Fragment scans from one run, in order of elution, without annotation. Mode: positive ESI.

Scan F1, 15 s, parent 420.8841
strong (>30%): 80.948 191.040
medium (5-30%): 82.945 132.987 191.076 306.765
weak (<5%): 173.030 306.976

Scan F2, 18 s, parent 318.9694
strong (>30%): 80.948 203.052
medium (5-30%): 82.945 135.003 138.906 140.903 191.040
weak (<5%): 204.056

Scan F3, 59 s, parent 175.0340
strong (>30%): 106.992 125.003 128.951 135.945 158.003
medium (5-30%): 55.935 78.998 88.969 90.948 97.008 107.951 125.961 146.961 148.018 151.937 153.956 158.961 175.034
weak (<5%): 60.056 126.956 144.965 166.029

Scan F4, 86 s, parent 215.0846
strong (>30%): 80.948 115.033 215.085
medium (5-30%): 90.977 169.079 192.977
weak (<5%): 78.981 124.905 130.917 135.929 142.022 166.133

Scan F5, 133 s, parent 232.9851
strong (>30%): 153.028 232.985
medium (5-30%): 96.922 113.964 125.936 154.032 164.920 169.024
weak (<5%): 60.082 173.081 214.066 224.028

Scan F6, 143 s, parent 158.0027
strong (>30%): 55.935 97.008 106.992 113.964 125.003 128.951
medium (5-30%): 72.081 72.938 78.998 88.969 90.948 90.977 107.951 125.961 131.974 135.945 146.961 153.956
weak (<5%): 98.097 111.968 141.958 149.985

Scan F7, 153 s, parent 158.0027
strong (>30%): 97.008 106.992 113.964 125.002 128.951
medium (5-30%): 55.935 72.081 72.938 78.998 88.969 90.948 90.977 98.097 107.951 125.961 131.974 135.945 146.961 153.956
weak (<5%): 114.972 158.003

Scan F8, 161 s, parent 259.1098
strong (>30%): 85.029 240.096 241.099
medium (5-30%): 60.081 131.073 141.028 168.039 169.047 201.112
weak (<5%): 71.074 72.081 169.023 186.049 242.102

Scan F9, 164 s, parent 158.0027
strong (>30%): 97.008 106.992 113.964 125.003 128.951
medium (5-30%): 55.935 72.081 72.938 78.997 88.969 90.948 90.977 98.097 107.951 131.974 135.945 146.961 153.956
weak (<5%): 114.972 125.961 130.008 141.139

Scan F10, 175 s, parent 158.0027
strong (>30%): 97.008 106.992 113.964 125.002 128.951
medium (5-30%): 55.935 72.081 72.938 78.998 88.969 90.948 90.977 98.097 107.951 131.974 135.945 146.961 153.956
weak (<5%): 70.066 125.961 130.008 158.003

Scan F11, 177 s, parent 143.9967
strong (>30%): 84.960 100.112 114.115 121.966
medium (5-30%): 72.081 102.970 103.956 120.024 120.981 122.019
weak (<5%): 56.965 85.076 97.008 98.060 102.013 115.119

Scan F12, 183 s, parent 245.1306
strong (>30%): 124.087 170.054
medium (5-30%): 171.058 188.065 245.130
weak (<5%): 57.071 189.068

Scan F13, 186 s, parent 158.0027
strong (>30%): 90.977 97.008 106.992 113.964 125.003 128.951
medium (5-30%): 55.935 59.050 72.081 72.938 78.998 88.969 90.948 98.097 107.951 131.974 135.945 146.961
weak (<5%): 70.066 125.961 153.956 158.003

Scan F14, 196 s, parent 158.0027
strong (>30%): 90.977 97.008 106.992 113.964 125.003
medium (5-30%): 55.935 72.081 72.938 78.997 90.948 98.097 107.951 128.951 131.974 135.945 146.961 153.956
weak (<5%): 70.066 86.097 88.969 125.961

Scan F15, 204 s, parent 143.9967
strong (>30%): 84.960 100.112 114.115 121.966
medium (5-30%): 62.930 72.081 102.971 103.956 120.024 120.981 122.019
weak (<5%): 58.066 85.077 97.008 98.097 115.119

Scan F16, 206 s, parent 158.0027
strong (>30%): 90.977 97.008 106.992 113.964 125.002 128.951
medium (5-30%): 55.935 70.066 72.081 72.938 78.998 88.969 90.948 98.097 107.951 125.961 131.974 135.945 146.961
weak (<5%): 114.091 130.008 153.956

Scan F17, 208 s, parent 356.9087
strong (>30%): 90.977 220.934
medium (5-30%): 80.948 96.922 164.921 227.070 288.921
weak (<5%): 112.934 131.991 145.947 146.047 200.014 248.744 298.855

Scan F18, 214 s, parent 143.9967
strong (>30%): 84.960 100.112 114.115 121.966
medium (5-30%): 62.930 72.081 102.970 103.956 120.024 122.019
weak (<5%): 58.066 97.008 115.119 120.981

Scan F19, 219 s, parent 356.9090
strong (>30%): 90.977 220.934
medium (5-30%): 80.948 96.006 96.922 164.920 191.778 233.755 235.736 236.927 243.842 249.082 288.921
weak (<5%): 53.984 71.984

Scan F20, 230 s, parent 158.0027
strong (>30%): 90.977 97.008 106.992 125.003
medium (5-30%): 55.935 70.066 72.081 78.998 90.948 98.097 113.964 128.951 131.974 135.945 146.961
weak (<5%): 72.938 100.112 111.969 112.076 141.138 153.956 158.002

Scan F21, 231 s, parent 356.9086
strong (>30%): 90.977 220.934
medium (5-30%): 80.948 96.922 224.908 288.921
weak (<5%): 129.094 219.763 222.879 246.073 303.314

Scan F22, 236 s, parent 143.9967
strong (>30%): 84.960 100.112 121.966
medium (5-30%): 62.930 72.081 79.018 102.971 103.956 114.115 120.024
weak (<5%): 58.066 88.024 98.097 101.116 122.019

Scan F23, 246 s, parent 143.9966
strong (>30%): 84.960 100.112 121.966
medium (5-30%): 62.930 72.081 102.971 103.956 114.115 120.024
weak (<5%): 58.066 79.018 98.097 101.116 120.981 122.019

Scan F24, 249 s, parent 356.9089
strong (>30%): 90.977 220.934
medium (5-30%): 80.948 164.920 288.921
weak (<5%): 82.945 96.922 96.981 259.037 306.990 322.236

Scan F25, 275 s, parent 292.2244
strong (>30%): 80.948 292.224
medium (5-30%): 60.008 60.987 79.024 79.872 90.977 105.062 156.987 157.050 167.211 205.886

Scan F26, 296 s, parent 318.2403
strong (>30%): 318.240
medium (5-30%): 55.055 57.065 64.978 80.948 90.977 99.130 221.920 249.915 254.844 270.279 272.854
weak (<5%): 52.941 55.896

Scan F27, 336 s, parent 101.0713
strong (>30%): 59.061 60.045
medium (5-30%): 56.966 61.040 74.097 79.018 101.071

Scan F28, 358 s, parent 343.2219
strong (>30%): 80.948 90.977 163.075 343.221
medium (5-30%): 75.043 82.945 93.072 95.086 105.034 106.087 140.068 164.078 165.027 322.323

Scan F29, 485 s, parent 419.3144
strong (>30%): 57.071 71.086 85.102 149.023
medium (5-30%): 72.089 150.027 167.034 279.052
weak (<5%): 211.188 231.800 269.167 349.088

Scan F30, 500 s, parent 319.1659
strong (>30%): 319.166
medium (5-30%): 90.977 256.844 272.893 273.857 273.890 274.854
weak (<5%): 80.948 107.915 118.838 178.139 199.891 216.849 234.860 255.858 255.880 271.892 279.860 283.086 295.909 296.905 297.870

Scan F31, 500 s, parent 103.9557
strong (>30%): 58.066 62.930
medium (5-30%): 59.061 59.069 60.056 60.958 64.016 64.928 86.036 86.061 97.013 100.025

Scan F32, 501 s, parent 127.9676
strong (>30%): 86.007 111.969
medium (5-30%): 85.007 95.012 104.952 112.967
weak (<5%): 77.002 82.066 86.942 98.014 118.967

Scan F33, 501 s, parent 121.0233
strong (>30%): 79.018 88.024
medium (5-30%): 56.965 70.013

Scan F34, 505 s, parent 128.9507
strong (>30%): 87.004 113.964
medium (5-30%): 77.999 86.007 96.010
weak (<5%): 111.968 112.967

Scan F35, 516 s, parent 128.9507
strong (>30%): 87.004 113.964
medium (5-30%): 77.999 86.007 96.010
weak (<5%): 111.968

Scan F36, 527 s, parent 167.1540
strong (>30%): 84.960
medium (5-30%): 102.970 120.981 143.997 146.030 167.154
weak (<5%): 125.986 128.019

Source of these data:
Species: Homo sapiens
MS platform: Q Exactive
This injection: material: blood plasma
Dataset: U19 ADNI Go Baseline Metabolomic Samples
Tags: plasma
